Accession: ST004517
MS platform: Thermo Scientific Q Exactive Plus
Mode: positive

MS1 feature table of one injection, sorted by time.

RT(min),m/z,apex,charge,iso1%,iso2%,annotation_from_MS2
0.64,91.5422,1.0e7,-,-,-,
0.66,110.0085,1.8e8,1,3,14,
0.66,151.0351,1.6e8,1,4,14,
0.66,128.0190,1.5e8,1,3,14,
0.66,94.0449,5.6e7,1,1,-,
0.66,241.9993,5.5e7,1,26,27,
0.66,91.5422,4.1e7,1,2,-,
0.66,86.0965,3.8e7,1,5,-,
0.66,100.0242,3.5e7,1,2,17,
0.66,83.5359,3.0e7,-,-,-,
0.66,265.0153,2.8e7,1,24,29,
0.66,111.0093,2.4e7,1,5,4,
0.66,123.0401,2.4e7,1,4,15,
0.66,223.9888,2.4e7,1,26,30,
0.66,83.0376,2.0e7,-,-,-,
0.66,152.0359,1.7e7,1,9,7,
0.66,83.0147,1.7e7,1,3,2,
0.66,129.0199,1.7e7,1,9,3,
0.66,169.0456,1.6e7,1,2,14,
0.66,103.1228,1.3e7,1,5,-,
0.66,146.0296,1.2e7,1,2,14,
0.66,95.0437,1.0e7,-,-,-,
0.66,83.0388,9.9e6,-,-,-,
0.66,218.9835,8.5e6,1,25,28,
0.66,86.9927,8.2e6,-,-,-,
0.66,89.1073,7.0e6,-,-,-,
0.66,200.9727,6.5e6,-,-,-,
0.66,90.5257,6.5e6,-,-,-,
0.66,92.0426,6.1e6,-,-,-,
0.66,84.9597,6.0e6,-,-,-,
0.66,125.9861,5.9e6,-,-,-,
0.66,101.0250,4.9e6,1,8,-,
0.67,82.5372,1.1e8,1,2,-,
0.67,82.0139,8.6e7,1,3,21,
0.67,112.0867,7.2e7,1,5,-,
0.67,95.0602,2.8e7,1,4,-,
0.67,94.5453,7.6e6,-,-,-,
0.69,84.0808,2.7e7,1,11,-,
0.69,204.1341,1.0e7,1,7,-,
0.69,109.5785,5.7e6,-,-,-,
0.70,147.1126,1.9e8,1,6,-,
0.70,130.0861,9.8e7,1,6,-,C6H12NO2+
0.70,188.1756,2.6e7,1,9,-,N1-Acetylspermidine; C9H21N3O [M+H]+
0.70,129.5760,1.1e7,-,-,-,
0.70,218.1498,9.5e6,1,11,-,C9H20N3O3+
0.70,116.0705,8.6e6,-,-,-,
0.70,276.1552,6.5e6,1,14,-,C11H22N3O5+
0.70,213.0980,5.5e6,-,-,-,
0.70,129.1021,4.9e6,-,-,-,
0.71,156.0767,6.4e7,1,6,1,C6H9N3O2 [M+H]+
0.71,84.0809,4.9e7,1,6,-,
0.71,110.0712,1.2e7,1,5,4,
0.71,133.0970,1.1e7,-,-,-,
0.72,175.1189,1.3e7,1,7,-,Arginine; C6H14N4O2 [M+H]+
0.72,169.0947,1.1e7,-,-,-,
0.72,191.0765,8.2e6,-,-,-,
0.72,178.0586,8.0e6,-,-,-,
0.72,207.0506,5.7e6,-,-,-,
0.73,189.1596,7.3e7,1,9,-,Nepsilon;nepsilon;nepsilon-trimethyllysine; C9H20N2O2 [M+H]+
0.73,242.9255,3.1e7,-,-,-,
0.73,226.9515,2.0e7,-,-,-,
0.73,158.9641,7.0e6,-,-,-,
0.73,310.9127,6.2e6,-,-,-,
0.73,174.9380,5.9e6,-,-,-,
0.73,378.9000,5.9e6,-,-,-,
0.75,236.0796,5.3e7,-,-,-,
0.75,122.9244,3.8e7,-,-,-,
0.75,258.8993,2.6e7,-,-,-,
0.75,274.8732,1.6e7,-,-,-,
0.75,190.9118,9.7e6,-,-,-,
0.75,220.1057,5.8e6,-,-,-,
0.77,134.0446,3.7e7,1,7,-,C4H7NO4 [M+H]+
0.77,106.0498,1.5e7,-,-,-,
0.77,148.0038,1.3e7,-,-,-,
0.77,169.0582,5.7e6,-,-,-,
0.77,91.0582,4.9e6,-,-,-,
0.78,104.1068,4.9e8,1,6,-,
0.78,176.1028,1.6e8,1,6,1,Citrulline; C6H13N3O3 [M+H]+
0.78,159.0764,1.1e8,1,6,-,
0.78,219.0266,5.9e7,1,6,7,
0.78,120.0654,5.7e7,1,4,-,
0.78,130.0498,5.7e7,1,5,-,
0.78,214.0587,5.0e7,-,-,-,
0.78,198.0848,3.7e7,-,-,-,
0.78,147.0763,3.7e7,1,5,-,Glutamine; C5H10N2O3 [M+H]+
0.78,84.0445,2.8e7,1,4,-,
0.78,272.1715,1.9e7,1,11,-,
0.78,253.1294,1.7e7,1,11,-,
0.78,198.1236,1.7e7,1,9,-,
0.78,102.0549,1.6e7,-,-,-,
0.78,126.0219,1.4e7,-,-,-,
0.78,149.0638,9.8e6,1,14,-,
0.78,244.1655,8.8e6,1,11,-,
0.78,113.0708,8.3e6,-,-,-,
0.78,263.0737,6.4e6,-,-,-,
0.78,207.0975,5.9e6,-,-,-,
0.78,178.0709,5.3e6,-,-,-,
0.79,203.0524,1.8e8,1,6,1,
0.79,118.0861,8.6e7,-,-,-,
0.79,114.0661,5.5e7,-,-,-,
